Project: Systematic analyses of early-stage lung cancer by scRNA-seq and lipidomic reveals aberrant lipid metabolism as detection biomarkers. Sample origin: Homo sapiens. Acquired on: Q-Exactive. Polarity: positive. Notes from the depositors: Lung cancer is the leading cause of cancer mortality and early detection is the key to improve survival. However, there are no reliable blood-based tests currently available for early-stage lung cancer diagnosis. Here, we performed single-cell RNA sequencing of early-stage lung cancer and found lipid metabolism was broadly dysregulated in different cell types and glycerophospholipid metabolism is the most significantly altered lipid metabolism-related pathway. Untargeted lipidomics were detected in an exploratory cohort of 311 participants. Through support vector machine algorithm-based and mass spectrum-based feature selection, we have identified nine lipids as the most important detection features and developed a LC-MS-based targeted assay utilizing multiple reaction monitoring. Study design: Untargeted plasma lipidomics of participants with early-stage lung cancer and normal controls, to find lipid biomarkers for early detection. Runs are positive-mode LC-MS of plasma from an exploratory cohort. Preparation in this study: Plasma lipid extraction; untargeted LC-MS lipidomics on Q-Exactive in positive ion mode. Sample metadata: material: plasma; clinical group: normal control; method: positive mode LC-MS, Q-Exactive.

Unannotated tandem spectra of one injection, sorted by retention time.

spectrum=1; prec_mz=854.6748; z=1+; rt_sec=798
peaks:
184.0737 (1.00)
86.0972 (0.17)
796.6218 (0.12)
125.0002 (0.09)
797.6273 (0.05)
185.0773 (0.03)
60.0816 (0.03)
104.1078 (0.02)
71.0737 (0.01)

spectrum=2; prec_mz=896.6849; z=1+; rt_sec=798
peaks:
184.0737 (1.00)
86.0972 (0.17)
838.6332 (0.13)
125.0002 (0.10)
839.6351 (0.06)
185.0772 (0.05)
837.6201 (0.02)
104.1077 (0.01)
71.0738 (0.01)
91.9308 (0.01)

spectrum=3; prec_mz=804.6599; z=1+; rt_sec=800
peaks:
184.0738 (1.00)
86.0972 (0.15)
746.6075 (0.12)
125.0003 (0.08)
185.0774 (0.05)
747.6123 (0.04)
60.0816 (0.03)
146.9823 (0.02)
104.1077 (0.02)
91.9302 (0.01)
59.0613 (0.01)
81.0705 (0.01)

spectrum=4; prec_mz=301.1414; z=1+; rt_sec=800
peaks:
301.1423 (1.00)
106.0657 (0.18)
91.9300 (0.11)
102.0923 (0.05)
93.0578 (0.04)
188.1959 (0.04)
106.9198 (0.04)

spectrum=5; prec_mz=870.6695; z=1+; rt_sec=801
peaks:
184.0737 (1.00)
86.0972 (0.17)
812.6178 (0.15)
125.0002 (0.09)
813.6204 (0.05)
185.0775 (0.04)
104.1077 (0.01)
71.0739 (0.01)

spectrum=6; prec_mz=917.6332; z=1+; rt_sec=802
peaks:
184.0737 (1.00)
86.0972 (0.20)
125.0002 (0.11)
264.2687 (0.09)
899.6182 (0.08)
236.2382 (0.06)
576.5731 (0.06)
185.0772 (0.05)
104.1078 (0.05)
146.9821 (0.04)
900.6499 (0.04)
95.0861 (0.02)
309.2799 (0.02)
81.0706 (0.01)

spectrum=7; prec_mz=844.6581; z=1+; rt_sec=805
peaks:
184.0738 (1.00)
86.0972 (0.18)
786.6027 (0.15)
125.0002 (0.08)
787.6047 (0.05)
59.0613 (0.04)
60.0817 (0.04)
185.0770 (0.03)
146.9824 (0.03)
91.9317 (0.02)
71.0738 (0.02)
387.2892 (0.01)
104.1076 (0.01)

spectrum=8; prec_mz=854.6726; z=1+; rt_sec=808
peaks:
184.0737 (1.00)
86.0972 (0.18)
796.6223 (0.14)
125.0002 (0.09)
797.6260 (0.05)
185.0772 (0.03)
60.0817 (0.03)
104.1077 (0.02)
71.0738 (0.01)

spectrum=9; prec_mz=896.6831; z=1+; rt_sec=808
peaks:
184.0737 (1.00)
86.0972 (0.17)
838.6336 (0.17)
125.0002 (0.09)
839.6377 (0.07)
185.0773 (0.04)
71.0739 (0.01)
104.1077 (0.01)

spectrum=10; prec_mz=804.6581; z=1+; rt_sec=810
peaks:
184.0737 (1.00)
86.0971 (0.18)
746.6075 (0.12)
125.0001 (0.08)
198.0893 (0.04)
185.0772 (0.04)
747.6104 (0.04)
60.0817 (0.03)
104.1075 (0.02)
59.0611 (0.02)
146.9822 (0.02)
95.0861 (0.01)
139.0156 (0.01)
71.0737 (0.01)

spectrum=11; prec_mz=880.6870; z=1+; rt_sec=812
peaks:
184.0738 (1.00)
86.0972 (0.16)
822.6371 (0.10)
125.0003 (0.10)
185.0777 (0.05)
823.6358 (0.03)
146.9826 (0.02)
88.1127 (0.02)
104.1076 (0.02)

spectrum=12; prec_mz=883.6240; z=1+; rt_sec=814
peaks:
184.0738 (1.00)
86.0972 (0.16)
125.0003 (0.10)
185.0774 (0.05)
883.6202 (0.03)
824.6431 (0.02)
825.6452 (0.02)
104.1075 (0.02)

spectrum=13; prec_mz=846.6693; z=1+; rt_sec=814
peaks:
184.0737 (1.00)
86.0972 (0.15)
788.6179 (0.14)
125.0002 (0.07)
789.6210 (0.04)
185.0774 (0.03)
60.0817 (0.03)
91.9322 (0.01)
104.1075 (0.01)

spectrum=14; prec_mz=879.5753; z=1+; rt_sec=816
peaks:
184.0738 (1.00)
86.0971 (0.19)
125.0004 (0.11)
146.9820 (0.09)
822.6339 (0.08)
811.6033 (0.06)
810.5965 (0.05)
91.9340 (0.04)
91.9279 (0.04)
185.0770 (0.04)
88.1128 (0.02)
95.0862 (0.02)
104.1077 (0.01)
71.0737 (0.01)

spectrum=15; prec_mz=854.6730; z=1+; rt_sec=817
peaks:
184.0738 (1.00)
86.0972 (0.17)
796.6240 (0.12)
125.0003 (0.09)
185.0774 (0.04)
797.6270 (0.04)
60.0817 (0.03)
91.9300 (0.02)
104.1075 (0.02)
88.1128 (0.02)

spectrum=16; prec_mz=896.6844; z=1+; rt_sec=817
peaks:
184.0738 (1.00)
86.0972 (0.18)
838.6324 (0.14)
125.0002 (0.11)
839.6331 (0.05)
185.0779 (0.04)
146.9818 (0.02)
81.0707 (0.02)
71.0736 (0.02)
95.0861 (0.02)
104.1078 (0.02)
88.1126 (0.01)
91.9327 (0.01)

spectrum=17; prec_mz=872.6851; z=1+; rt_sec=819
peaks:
184.0737 (1.00)
86.0972 (0.16)
814.6326 (0.13)
125.0002 (0.09)
815.6361 (0.05)
185.0773 (0.05)
813.6208 (0.01)
104.1077 (0.01)
71.0739 (0.01)

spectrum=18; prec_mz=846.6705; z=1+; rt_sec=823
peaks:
184.0738 (1.00)
86.0972 (0.16)
788.6177 (0.13)
125.0003 (0.08)
789.6210 (0.05)
185.0775 (0.05)
60.0817 (0.03)
361.2731 (0.03)
59.0613 (0.02)
71.0739 (0.01)
146.9825 (0.01)
104.1075 (0.01)
787.5965 (0.01)

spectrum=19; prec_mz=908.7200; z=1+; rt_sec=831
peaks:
184.0737 (1.00)
86.0972 (0.17)
850.6686 (0.16)
125.0003 (0.10)
851.6735 (0.06)
367.3352 (0.03)
91.9291 (0.03)
185.0780 (0.03)
81.0705 (0.02)
95.0861 (0.02)
104.1075 (0.02)
88.1126 (0.02)

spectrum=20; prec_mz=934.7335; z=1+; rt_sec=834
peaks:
184.0737 (1.00)
86.0972 (0.20)
876.6852 (0.13)
125.0002 (0.11)
877.6885 (0.05)
917.5856 (0.04)
185.0770 (0.03)
104.1076 (0.03)
915.6329 (0.02)
71.0739 (0.02)
916.6213 (0.01)
95.0861 (0.01)
98.9848 (0.01)

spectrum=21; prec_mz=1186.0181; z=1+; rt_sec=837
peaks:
617.5125 (1.00)
591.4968 (0.44)
618.5158 (0.24)
592.5002 (0.09)
524.5768 (0.04)

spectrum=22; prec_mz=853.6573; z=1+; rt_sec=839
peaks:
184.0737 (1.00)
86.0972 (0.19)
125.0002 (0.10)
185.0773 (0.08)
277.2166 (0.03)
60.0817 (0.03)
367.3369 (0.02)
104.1074 (0.02)
186.0783 (0.02)
81.0708 (0.02)
95.0862 (0.02)
91.9319 (0.02)
88.1128 (0.01)
109.1019 (0.01)

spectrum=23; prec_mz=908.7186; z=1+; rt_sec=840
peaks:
184.0737 (1.00)
86.0972 (0.17)
850.6689 (0.14)
125.0004 (0.08)
851.6722 (0.05)
185.0770 (0.04)
91.9326 (0.04)
367.3360 (0.03)
104.1074 (0.02)
88.1128 (0.02)
102.1283 (0.02)
95.0862 (0.02)
81.0706 (0.02)

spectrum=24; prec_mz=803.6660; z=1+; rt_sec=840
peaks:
184.0737 (1.00)
86.0972 (0.20)
125.0002 (0.10)
185.0774 (0.10)
803.6641 (0.06)
186.0779 (0.05)
60.0816 (0.04)
385.3476 (0.03)
367.3365 (0.02)
198.0895 (0.02)
71.0736 (0.02)
104.1074 (0.02)
87.1004 (0.01)
95.0861 (0.01)

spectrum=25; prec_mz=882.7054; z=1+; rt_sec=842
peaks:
184.0738 (1.00)
86.0972 (0.18)
824.6539 (0.15)
125.0002 (0.09)
825.6566 (0.06)
185.0771 (0.03)
91.9328 (0.02)
104.1075 (0.02)
88.1127 (0.02)

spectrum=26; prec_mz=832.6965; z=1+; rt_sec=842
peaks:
184.0737 (1.00)
86.0972 (0.23)
125.0002 (0.08)
185.0771 (0.07)
146.9819 (0.07)
774.6458 (0.05)
59.0613 (0.04)
91.9288 (0.04)
60.0817 (0.03)
650.5934 (0.03)
71.0737 (0.03)
104.1076 (0.02)
775.6351 (0.02)
649.5182 (0.02)

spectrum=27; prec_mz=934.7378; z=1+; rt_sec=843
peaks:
184.0737 (1.00)
86.0972 (0.19)
876.6850 (0.16)
125.0002 (0.12)
877.6865 (0.07)
917.5851 (0.04)
185.0770 (0.03)
104.1077 (0.03)
71.0737 (0.02)
98.9848 (0.01)

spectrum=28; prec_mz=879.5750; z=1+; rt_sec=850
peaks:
184.0737 (1.00)
86.0972 (0.21)
125.0002 (0.10)
185.0771 (0.09)
91.9299 (0.03)
104.1076 (0.03)
186.0784 (0.03)
367.3368 (0.02)
810.6492 (0.02)
81.0706 (0.02)
95.0862 (0.02)
71.0738 (0.02)
87.1005 (0.02)
98.9847 (0.01)

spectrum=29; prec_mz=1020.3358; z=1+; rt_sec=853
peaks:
93.0373 (1.00)
75.0269 (0.72)
215.0890 (0.48)
285.0797 (0.48)
299.0620 (0.37)
225.0430 (0.35)
223.0636 (0.33)
287.0590 (0.32)
211.0606 (0.27)
241.0746 (0.24)
95.0165 (0.23)
285.0104 (0.20)
167.0556 (0.19)
153.0732 (0.18)

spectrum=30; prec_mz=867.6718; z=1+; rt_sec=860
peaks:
184.0738 (1.00)
86.0972 (0.18)
125.0003 (0.11)
867.6755 (0.03)
185.0770 (0.03)
104.1079 (0.02)
88.1127 (0.02)
810.6036 (0.02)
91.9330 (0.02)
71.0737 (0.01)
102.1283 (0.01)

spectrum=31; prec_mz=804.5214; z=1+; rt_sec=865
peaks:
184.0737 (1.00)
185.0774 (0.24)
86.0972 (0.18)
186.0783 (0.12)
125.0002 (0.11)
385.3469 (0.06)
367.3364 (0.04)
60.0817 (0.04)
87.1004 (0.04)
95.0861 (0.02)
403.3133 (0.02)
81.0708 (0.02)
159.1169 (0.02)
104.1078 (0.02)

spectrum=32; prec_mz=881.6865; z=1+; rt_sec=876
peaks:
184.0737 (1.00)
86.0972 (0.18)
125.0002 (0.10)
185.0771 (0.06)
104.1075 (0.02)
186.0782 (0.02)
87.1002 (0.01)
71.0737 (0.01)
88.1127 (0.01)

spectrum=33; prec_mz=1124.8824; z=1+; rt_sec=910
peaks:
184.0736 (1.00)
544.3407 (0.19)
86.0971 (0.17)
766.5753 (0.13)
125.0002 (0.11)
545.3441 (0.04)
767.5779 (0.04)
185.0771 (0.03)
104.1077 (0.02)
98.9847 (0.02)
526.3294 (0.01)

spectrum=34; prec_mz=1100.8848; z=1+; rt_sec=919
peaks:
184.0737 (1.00)
520.3409 (0.18)
86.0972 (0.17)
742.5758 (0.12)
125.0002 (0.10)
743.5766 (0.04)
185.0776 (0.04)
104.1075 (0.03)
95.0859 (0.03)
521.3426 (0.03)
81.0706 (0.03)
98.9847 (0.02)
735.5135 (0.02)
671.5399 (0.02)

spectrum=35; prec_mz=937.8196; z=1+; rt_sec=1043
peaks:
937.8229 (1.00)
184.0742 (0.11)
74.0971 (0.11)
69.0708 (0.06)
81.0708 (0.05)
83.0865 (0.05)
85.1022 (0.05)
67.0551 (0.04)
102.1286 (0.04)
91.9297 (0.04)
95.0863 (0.04)
633.5737 (0.03)
97.1013 (0.03)
